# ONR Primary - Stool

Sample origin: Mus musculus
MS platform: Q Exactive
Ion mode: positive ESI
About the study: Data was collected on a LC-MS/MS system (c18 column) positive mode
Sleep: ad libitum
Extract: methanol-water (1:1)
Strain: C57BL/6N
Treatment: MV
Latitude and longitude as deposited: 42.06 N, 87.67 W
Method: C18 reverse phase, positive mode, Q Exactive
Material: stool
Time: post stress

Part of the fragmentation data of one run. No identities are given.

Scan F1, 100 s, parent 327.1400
m/z=50.9928 | int=4 / m/z=70.0882 | int=4 / m/z=81.0386 | int=4 / m/z=84.0807 | int=10 / m/z=86.0972 | int=4 / m/z=109.0218 | int=4 / m/z=110.0714 | int=10 / m/z=156.0768 | int=6 / m/z=247.1213 | int=5 / m/z=264.0189 | int=6 /
m/z=282.0278 | int=10 / m/z=282.1815 | int=9 / m/z=327.1411 | int=100

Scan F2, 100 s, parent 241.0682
m/z=70.0656 | int=61 / m/z=82.0655 | int=54 / m/z=84.0810 | int=64 / m/z=86.0598 | int=40 / m/z=133.0316 | int=100 / m/z=164.0165 | int=77 / m/z=172.9003 | int=53 / m/z=178.0481 | int=50 / m/z=181.0483 | int=59 / m/z=181.0855 | int=55 /
m/z=223.1450 | int=47 / m/z=236.0246 | int=58 / m/z=241.0688 | int=49

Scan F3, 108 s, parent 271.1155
m/z=70.0655 | int=17 / m/z=84.0810 | int=25 / m/z=110.0714 | int=20 / m/z=131.1204 | int=18 / m/z=142.8440 | int=17 / m/z=154.0866 | int=17 / m/z=178.0161 | int=18 / m/z=230.0421 | int=17 / m/z=264.2242 | int=17 / m/z=271.1142 | int=100

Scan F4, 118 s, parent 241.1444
m/z=70.0653 | int=8 / m/z=84.0809 | int=31 / m/z=99.0438 | int=7 / m/z=160.8295 | int=6 / m/z=241.1432 | int=100

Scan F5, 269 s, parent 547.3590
m/z=84.0808 | int=100 / m/z=94.9202 | int=48 / m/z=95.0853 | int=75 / m/z=107.0855 | int=56 / m/z=135.0795 | int=53 / m/z=147.1170 | int=52 / m/z=169.2138 | int=54 / m/z=178.0048 | int=62 / m/z=191.1263 | int=47 / m/z=418.2963 | int=62 /
m/z=529.3483 | int=99

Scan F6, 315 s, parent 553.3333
m/z=67.0545 | int=5 / m/z=81.0701 | int=11 / m/z=95.0851 | int=6 / m/z=97.1009 | int=5 / m/z=109.1014 | int=5 / m/z=117.0702 | int=6 / m/z=121.1016 | int=7 / m/z=123.9371 | int=5 / m/z=271.0972 | int=6 / m/z=322.3244 | int=6 /
m/z=344.2564 | int=6 / m/z=403.6898 | int=8 / m/z=553.3332 | int=100

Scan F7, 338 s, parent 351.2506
m/z=57.0338 | int=3 / m/z=71.0860 | int=4 / m/z=79.0545 | int=4 / m/z=81.0703 | int=3 / m/z=93.0698 | int=4 / m/z=95.0858 | int=7 / m/z=107.0856 | int=4 / m/z=109.1014 | int=4 / m/z=121.1014 | int=7 / m/z=123.1168 | int=4 /
m/z=133.1012 | int=4 / m/z=149.1329 | int=4 / m/z=161.1335 | int=4 / m/z=333.2050 | int=6 / m/z=351.2527 | int=100

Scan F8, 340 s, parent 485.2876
m/z=67.0547 | int=7 / m/z=79.0545 | int=8 / m/z=81.0702 | int=7 / m/z=82.0315 | int=5 / m/z=95.0856 | int=14 / m/z=132.9724 | int=6 / m/z=159.1170 | int=7 / m/z=185.1321 | int=10 / m/z=224.2297 | int=6 / m/z=248.0298 | int=7 /
m/z=248.3082 | int=7 / m/z=333.1830 | int=6 / m/z=351.7705 | int=8 / m/z=390.7942 | int=7 / m/z=485.2817 | int=100

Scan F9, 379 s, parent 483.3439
m/z=81.0700 | int=3 / m/z=151.0579 | int=2 / m/z=483.3450 | int=100

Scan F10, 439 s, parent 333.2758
m/z=99.7930 | int=2 / m/z=311.9275 | int=3 / m/z=333.2766 | int=100

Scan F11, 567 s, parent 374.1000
m/z=73.0470 | int=38 / m/z=74.0468 | int=4 / m/z=75.0440 | int=5 / m/z=91.0573 | int=100 / m/z=92.0568 | int=8 / m/z=93.0544 | int=25 / m/z=103.8980 | int=2 / m/z=270.9765 | int=3 / m/z=285.0110 | int=4 / m/z=286.0097 | int=9 /
m/z=287.0065 | int=50 / m/z=288.0076 | int=11 / m/z=305.0188 | int=3 / m/z=349.3599 | int=3 / m/z=357.0659 | int=17 / m/z=358.0665 | int=8

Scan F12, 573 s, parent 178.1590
m/z=76.9025 | int=4 / m/z=88.0218 | int=17 / m/z=155.9742 | int=7 / m/z=178.1590 | int=100

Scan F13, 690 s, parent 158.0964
m/z=80.1036 | int=2 / m/z=85.8957 | int=3 / m/z=90.9767 | int=15 / m/z=102.0916 | int=5 / m/z=142.8911 | int=3 / m/z=158.0966 | int=100

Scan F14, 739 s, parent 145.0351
m/z=62.9295 | int=7 / m/z=78.9973 | int=3 / m/z=84.9598 | int=25 / m/z=97.0077 | int=9 / m/z=102.9701 | int=4 / m/z=103.9554 | int=3 / m/z=104.0087 | int=2 / m/z=121.9661 | int=31 / m/z=122.0192 | int=100
